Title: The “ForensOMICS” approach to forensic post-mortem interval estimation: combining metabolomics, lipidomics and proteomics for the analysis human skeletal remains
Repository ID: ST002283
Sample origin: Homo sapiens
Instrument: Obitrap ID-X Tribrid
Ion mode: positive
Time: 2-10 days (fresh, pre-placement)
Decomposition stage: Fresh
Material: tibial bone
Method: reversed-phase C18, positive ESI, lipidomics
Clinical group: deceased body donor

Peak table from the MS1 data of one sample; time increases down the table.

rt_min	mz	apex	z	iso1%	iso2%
8.11	767.614	3.4e5	2	92	-
8.16	752.560	4.7e5	-	-	-
8.19	574.518	1.1e6	1	35	-
8.19	602.444	6.4e5	-	-	-
8.19	1146.327	5.8e5	1	110	-
8.19	1175.359	3.6e5	1	80	61
8.19	448.339	3.5e5	-	-	-
8.19	612.429	3.3e5	-	-	-
8.19	536.405	2.9e5	-	-	-
8.21	548.395	7.1e5	-	-	-
8.21	519.713	3.6e5	-	-	-
8.22	974.802	1.7e6	-	-	-
8.22	946.772	1.4e6	1	72	-
8.22	764.641	9.5e5	-	-	-
8.22	951.727	5.8e5	-	-	-
8.22	1052.768	5.6e5	-	-	-
8.22	622.106	5.3e5	-	-	-
8.22	933.795	4.7e5	-	-	-
8.22	738.625	4.5e5	-	-	-
8.22	554.464	4.4e5	1	35	-
8.22	842.672	4.1e5	-	-	-
8.22	583.411	4.0e5	-	-	-
8.22	840.657	3.8e5	-	-	-
8.22	866.099	3.7e5	2	56	-
8.22	622.542	3.2e5	-	-	-
8.22	909.717	3.1e5	-	-	-
8.22	757.038	3.1e5	-	-	-
8.22	968.167	3.0e5	-	-	-
8.22	729.594	2.9e5	-	-	-
8.22	1126.832	2.8e5	-	-	-
8.22	825.656	2.8e5	-	-	-
8.23	540.536	1.4e6	1	44	-
8.26	596.509	2.8e5	-	-	-
8.27	958.807	1.1e6	1	68	-
8.27	935.732	5.3e5	-	-	-
8.27	858.603	5.2e5	-	-	-
8.27	865.597	4.8e5	-	-	-
8.27	765.644	4.1e5	-	-	-
8.27	877.730	3.6e5	-	-	-
8.27	970.721	3.1e5	1	59	-
8.27	952.732	3.1e5	-	-	-
8.27	844.589	3.1e5	-	-	-
8.27	509.700	3.0e5	-	-	-
8.27	511.441	2.9e5	-	-	-
8.27	666.133	2.8e5	-	-	-
8.29	781.621	1.5e6	1	54	14
8.31	425.313	4.8e5	-	-	-
8.32	736.610	4.9e5	-	-	-
8.33	803.665	5.2e5	1	74	-
8.33	594.948	3.2e5	-	-	-
8.34	634.542	6.4e5	1	46	-
8.35	791.660	4.3e5	-	-	-
8.35	636.447	3.6e5	-	-	-
8.35	846.682	3.3e5	1	80	-
8.35	919.744	3.1e5	-	-	-
8.35	425.815	3.0e5	-	-	-
8.35	639.498	3.0e5	-	-	-
8.35	950.722	2.9e5	-	-	-
8.35	569.070	2.9e5	-	-	-
8.37	684.204	1.4e6	1	68	45
8.38	807.637	1.3e6	1	46	16
8.38	790.657	9.6e5	-	-	-
8.38	992.814	6.8e5	1	63	-
8.38	848.698	3.9e5	-	-	-
8.38	994.756	3.4e5	-	-	-
8.38	945.759	3.3e5	-	-	-
8.39	688.589	1.8e6	1	45	14
8.39	665.513	1.1e6	1	41	-
8.39	607.097	7.3e5	-	-	-
8.39	714.605	7.1e5	-	-	-
8.39	602.516	5.7e5	1	39	-
8.39	762.626	5.6e5	-	-	-
8.39	1155.973	5.3e5	1	65	-
8.39	726.640	5.1e5	1	50	-
8.39	549.489	4.5e5	-	-	-
8.39	370.357	3.1e5	-	-	-
8.40	589.482	1.6e6	1	38	10
8.42	686.573	1.0e6	1	40	-
8.42	715.608	3.2e5	-	-	-
8.43	584.526	1.2e6	1	49	-
8.45	1181.989	8.7e5	1	59	29
8.45	966.797	7.3e5	-	-	-
8.45	956.792	7.3e5	-	-	-
8.45	887.611	3.8e5	1	51	-
8.45	874.714	3.3e5	-	-	-
8.45	1053.772	3.2e5	-	-	-
8.45	965.718	3.1e5	-	-	-
8.45	637.116	2.8e5	-	-	-
8.45	816.674	6.7e5	1	72	-
8.45	631.472	5.3e5	-	-	-
8.45	788.642	4.6e5	1	72	-
8.45	880.616	4.4e5	-	-	-
8.45	928.761	4.3e5	1	79	-
8.45	554.552	3.9e5	-	-	-
8.45	902.631	3.4e5	-	-	-
8.45	815.079	3.2e5	-	-	-
8.45	763.629	3.0e5	-	-	-
8.45	1009.744	3.0e5	-	-	-
8.45	872.700	3.0e5	-	-	-
8.45	864.693	2.8e5	-	-	-
8.46	876.729	3.3e5	-	-	-
8.48	554.394	3.2e5	-	-	-
8.49	608.563	3.5e5	-	-	-
8.50	524.541	6.5e5	-	-	-
8.51	576.508	8.6e5	-	-	-
8.51	597.753	3.7e5	-	-	-
8.51	1097.798	3.0e5	-	-	-
8.54	639.575	1.4e6	1	30	-
8.54	782.650	1.2e6	1	36	-
8.54	754.620	1.1e6	1	57	-
8.54	788.673	7.1e5	1	46	-
8.54	791.597	7.0e5	-	-	-
8.54	815.681	6.5e5	-	-	-
8.54	464.375	6.1e5	1	45	-
8.54	666.641	6.0e5	1	44	-
8.54	780.673	5.3e5	1	51	-
8.54	752.641	4.6e5	-	-	-
8.54	817.617	4.6e5	-	-	-
8.54	738.625	4.3e5	-	-	-
8.54	946.155	4.0e5	-	-	-
8.54	593.515	3.7e5	-	-	-
8.54	837.091	3.4e5	-	-	-
8.54	864.626	3.3e5	-	-	-
8.54	792.636	3.3e5	1	69	-
8.54	785.591	3.3e5	-	-	-
8.54	968.168	3.2e5	-	-	-
8.54	940.779	3.1e5	-	-	-
8.54	969.739	2.9e5	-	-	-
8.54	510.035	2.9e5	-	-	-
8.54	796.666	2.9e5	-	-	-
8.55	550.555	1.6e6	1	43	-
8.55	422.386	9.7e5	-	-	-
8.55	369.353	9.6e5	-	-	-
8.55	696.652	8.9e5	1	59	-
8.55	1036.773	7.9e5	-	-	-
8.55	1124.826	7.4e5	-	-	-
8.55	756.635	5.8e5	1	33	-
8.55	1008.742	5.5e5	-	-	-
8.55	563.739	4.6e5	-	-	-
8.55	629.469	3.7e5	-	-	-
8.55	700.559	3.2e5	-	-	-
8.55	804.569	3.1e5	-	-	-
8.55	628.552	3.0e5	-	-	-
8.56	954.775	3.0e5	-	-	-
8.56	912.748	2.9e5	-	-	-
8.57	808.667	1.7e6	1	54	18
8.57	676.481	4.6e5	-	-	-
8.57	776.640	4.4e5	-	-	-
8.57	1181.041	3.2e5	-	-	-
8.57	943.724	3.2e5	-	-	-
8.58	588.534	1.7e6	1	43	-
8.58	611.609	6.6e5	1	58	-
8.58	370.357	2.9e5	-	-	-
8.58	968.811	2.8e5	-	-	-
8.58	737.614	2.8e5	-	-	-
8.59	619.531	1.4e6	1	45	-
8.59	666.596	1.1e6	1	23	-
8.59	539.051	4.6e5	-	-	-
8.60	657.487	8.6e5	-	-	-
8.60	821.654	4.6e5	-	-	-
8.60	624.238	3.1e5	-	-	-
8.60	937.750	3.0e5	-	-	-
8.61	721.576	9.0e5	1	46	-
8.61	964.782	8.1e5	1	65	-
8.61	422.349	3.2e5	-	-	-
8.62	938.765	6.4e5	-	-	-
8.62	805.679	6.2e5	1	71	-
8.62	960.823	6.0e5	1	63	-
8.62	967.801	4.1e5	-	-	-
8.63	950.801	1.8e6	1	64	-
8.63	764.641	7.6e5	-	-	-
8.63	746.659	5.0e5	-	-	-
8.63	859.105	3.1e5	-	-	-
8.63	794.651	2.9e5	-	-	-
8.64	894.739	2.8e5	-	-	-
8.65	534.388	4.0e5	-	-	-
8.66	976.818	1.5e6	-	-	-
8.66	896.755	8.2e5	1	61	-
8.66	1134.789	7.9e5	1	65	28
8.66	476.308	3.1e5	-	-	-
8.67	806.652	1.5e6	1	55	-
8.67	838.678	1.4e6	1	66	-
8.67	834.683	1.1e6	1	54	-
8.67	927.728	9.7e5	1	45	-
8.67	924.784	8.5e5	1	52	-
8.67	574.557	7.3e5	1	42	-
8.67	843.633	5.2e5	1	57	-
8.67	825.689	4.7e5	1	66	-
8.67	901.713	4.6e5	-	-	-
8.67	939.769	4.3e5	-	-	-
8.68	618.583	7.4e5	1	55	-
8.68	952.813	4.7e5	-	-	-
8.68	614.549	3.5e5	-	-	-
8.71	1108.773	4.4e5	1	77	-
8.72	748.623	1.0e6	1	46	-
8.73	644.599	9.2e5	1	44	-
8.76	662.574	7.3e5	1	68	-
8.76	778.657	5.8e5	1	53	-
8.76	750.635	5.3e5	1	54	-
8.76	726.589	4.5e5	-	-	-
8.76	829.679	4.3e5	-	-	-
8.76	828.675	3.9e5	-	-	-
8.76	690.605	3.5e5	-	-	-
8.76	994.828	3.3e5	1	59	-
8.76	864.627	3.0e5	-	-	-
8.76	892.724	2.9e5	1	60	-
8.77	726.640	4.8e5	-	-	-
8.77	665.465	2.9e5	-	-	-
8.77	752.605	7.2e5	1	40	-
8.78	550.484	4.3e5	-	-	-
8.79	578.516	7.5e5	1	39	-
8.79	754.620	5.7e5	1	45	-
8.79	665.799	3.3e5	-	-	-
8.80	953.744	7.9e5	1	58	-
8.80	820.668	5.9e5	-	-	-
8.80	558.526	5.0e5	-	-	-
8.81	977.822	8.8e5	1	61	-
8.81	975.806	5.7e5	-	-	-
8.82	646.614	5.0e5	1	42	-
8.82	580.568	3.0e5	-	-	-
8.83	804.672	5.9e5	-	-	-
8.83	572.505	3.2e5	-	-	-
8.84	600.536	1.6e6	1	40	-
8.84	846.683	4.2e5	1	54	-
8.84	776.641	3.4e5	1	57	-
8.85	568.568	1.7e6	1	46	-
8.85	740.639	6.3e5	1	72	-
8.85	624.557	3.7e5	-	-	-
8.86	369.353	8.8e5	1	32	-
8.86	539.385	5.0e5	-	-	-
8.86	724.492	4.8e5	-	-	-
8.86	712.610	4.6e5	1	38	-
8.86	994.719	4.6e5	-	-	-
8.86	745.655	3.4e5	-	-	-
8.86	598.420	3.3e5	-	-	-
8.86	968.168	3.1e5	-	-	-
8.86	962.838	3.1e5	-	-	-
8.87	610.626	1.6e6	1	49	-
8.87	721.575	2.9e5	-	-	-
8.88	690.602	2.7e5	-	-	-
8.90	738.626	1.8e6	1	54	-
8.90	958.807	7.5e5	1	56	-
8.90	586.521	4.0e5	-	-	-
8.90	808.704	2.8e5	-	-	-
8.91	824.698	5.2e5	-	-	-
8.91	743.581	4.7e5	-	-	-
8.91	568.402	4.3e5	3	81	-
8.91	716.620	3.6e5	-	-	-
8.91	610.578	2.9e5	-	-	-
8.92	769.596	1.2e6	1	50	17
8.92	850.713	9.2e5	1	55	-
8.92	877.733	7.9e5	-	-	-
8.92	852.728	7.2e5	1	67	-
8.92	849.702	6.8e5	-	-	-
8.92	796.667	5.7e5	1	36	-
8.92	830.689	4.6e5	-	-	-
8.92	935.733	3.3e5	1	63	-
8.92	666.133	3.3e5	-	-	-
8.92	775.670	3.2e5	-	-	-
8.92	585.443	2.9e5	-	-	-
8.92	986.767	2.8e5	-	-	-
8.93	688.589	9.3e5	1	59	-
8.94	724.625	7.4e5	1	58	-
8.94	822.682	6.9e5	1	77	-
8.94	780.636	5.7e5	1	43	-
8.94	997.790	4.2e5	-	-	-
8.94	821.669	4.0e5	-	-	-
8.94	426.822	3.7e5	-	-	-
8.94	768.635	2.8e5	-	-	-
8.95	848.698	1.0e6	-	-	-
8.95	580.567	5.4e5	-	-	-
8.95	836.169	4.5e5	-	-	-
8.95	903.654	6.7e5	-	-	-
8.95	833.160	5.3e5	-	-	-
8.96	426.321	7.5e5	-	-	-
8.96	897.637	6.4e5	1	47	-
8.97	851.640	4.6e5	1	46	-
8.97	838.676	4.4e5	-	-	-
8.97	819.650	2.8e5	-	-	-
8.98	758.223	1.2e6	1	76	57
8.98	853.650	3.9e5	-	-	-
8.98	820.268	3.8e5	-	-	-
8.98	1141.825	3.3e5	-	-	-
8.99	823.161	2.9e5	-	-	-
9.01	632.599	4.0e5	1	52	-
9.01	807.144	3.4e5	-	-	-
9.01	877.638	2.9e5	-	-	-
9.02	583.078	5.3e5	-	-	-
9.02	413.313	4.9e5	-	-	-
9.02	781.477	3.0e5	-	-	-
9.02	871.622	2.9e5	-	-	-
9.03	878.643	6.3e5	-	-	-
9.03	756.636	5.6e5	1	57	-
9.03	793.938	3.0e5	-	-	-
9.03	762.626	3.0e5	-	-	-
9.04	839.701	1.4e6	-	-	-
9.04	744.652	7.9e5	-	-	-
9.04	795.612	7.2e5	1	62	-
9.04	879.748	6.3e5	-	-	-
9.04	768.636	4.4e5	-	-	-
9.04	549.063	3.1e5	-	-	-
9.04	736.610	3.0e5	-	-	-
9.05	788.607	4.7e5	-	-	-
9.06	498.432	7.5e5	1	39	-
9.06	796.666	6.1e5	1	59	-
9.06	721.576	5.4e5	1	53	-
9.06	997.789	2.8e5	-	-	-
9.07	876.729	1.1e6	-	-	-
9.07	794.651	8.0e5	1	51	-
9.07	819.634	7.5e5	-	-	-
9.07	874.714	7.2e5	1	68	-
9.07	787.603	4.9e5	-	-	-
9.07	782.688	4.7e5	1	71	-
9.07	986.767	3.2e5	-	-	-
9.07	800.664	3.1e5	-	-	-
9.08	811.685	1.3e6	1	33	-
9.08	940.782	9.6e5	-	-	-
9.08	903.748	9.0e5	-	-	-
9.08	690.604	8.8e5	1	47	-
9.08	860.735	6.3e5	1	80	-
9.08	822.682	5.4e5	-	-	-
9.08	808.704	5.2e5	1	43	-
9.08	745.655	4.4e5	-	-	-
9.08	927.731	4.3e5	-	-	-
9.08	945.746	3.9e5	-	-	-
9.08	846.651	3.7e5	-	-	-
9.08	881.685	3.3e5	-	-	-
9.08	965.718	3.2e5	-	-	-
9.08	936.788	3.0e5	-	-	-
9.08	795.691	2.8e5	-	-	-
9.09	464.375	4.9e5	-	-	-
9.10	956.792	6.4e5	-	-	-
9.10	752.641	5.2e5	-	-	-
9.10	898.771	5.0e5	1	43	-
9.10	1184.847	3.8e5	-	-	-
9.10	636.781	3.2e5	-	-	-
9.11	902.745	1.5e6	-	-	-
9.11	941.786	6.1e5	-	-	-
9.11	771.641	6.1e5	-	-	-
9.11	591.497	4.6e5	1	39	-
9.11	667.529	4.4e5	-	-	-
9.11	945.653	3.4e5	-	-	-
9.11	686.506	3.4e5	-	-	-
9.11	838.708	3.4e5	-	-	-
9.11	1097.798	3.3e5	-	-	-
9.11	1186.019	3.0e5	-	-	-
9.11	817.643	2.8e5	-	-	-
9.11	750.627	3.5e5	-	-	-
9.12	475.416	1.8e6	1	30	-
9.12	576.536	1.8e6	-	-	-
9.12	922.771	1.2e6	-	-	-
9.12	738.626	7.8e5	-	-	-
9.12	419.317	7.0e5	-	-	-
9.12	419.354	6.0e5	-	-	-
9.12	633.487	4.6e5	-	-	-
9.12	770.652	3.8e5	-	-	-
9.12	586.542	3.6e5	-	-	-
9.12	598.454	3.3e5	-	-	-
9.12	685.501	3.0e5	-	-	-
9.12	636.448	2.8e5	-	-	-
9.13	531.479	4.3e5	-	-	-
9.13	907.701	4.1e5	-	-	-
9.14	929.747	1.6e6	-	-	-
9.14	595.531	6.0e5	-	-	-
9.15	646.578	1.1e6	-	-	-
9.15	674.609	4.4e5	-	-	-
9.15	817.679	3.9e5	-	-	-
9.15	679.484	3.4e5	-	-	-
9.16	956.760	6.9e5	-	-	-
9.16	918.740	4.2e5	-	-	-
9.16	745.624	3.6e5	-	-	-
9.16	755.661	3.6e5	-	-	-
9.18	705.500	4.7e5	-	-	-
9.18	933.716	3.0e5	-	-	-
9.19	955.762	1.7e6	-	-	-
9.19	905.764	1.7e6	-	-	-
9.19	621.546	1.5e6	1	45	-
9.19	837.701	1.5e6	1	30	-
9.19	780.672	1.4e6	1	60	-
9.19	858.102	1.2e6	-	-	-
9.19	900.730	9.7e5	1	56	-
9.19	778.657	8.0e5	-	-	-
9.19	754.657	7.8e5	-	-	-
9.19	967.802	7.8e5	-	-	-
9.19	843.585	7.6e5	1	40	-
9.19	944.756	7.6e5	1	74	-
9.19	821.572	7.2e5	-	-	-
9.19	993.750	6.0e5	-	-	-
9.19	647.582	5.6e5	-	-	-
9.19	962.765	5.2e5	-	-	-
9.19	888.112	4.7e5	-	-	-
9.19	938.763	3.7e5	1	82	-
9.19	798.679	3.4e5	-	-	-
9.19	902.630	3.3e5	-	-	-
9.19	735.025	3.2e5	-	-	-
9.19	871.730	3.1e5	-	-	-
9.19	1038.781	3.0e5	-	-	-
9.19	395.358	2.9e5	-	-	-
9.19	740.638	2.9e5	-	-	-
9.20	698.257	1.6e6	-	-	-
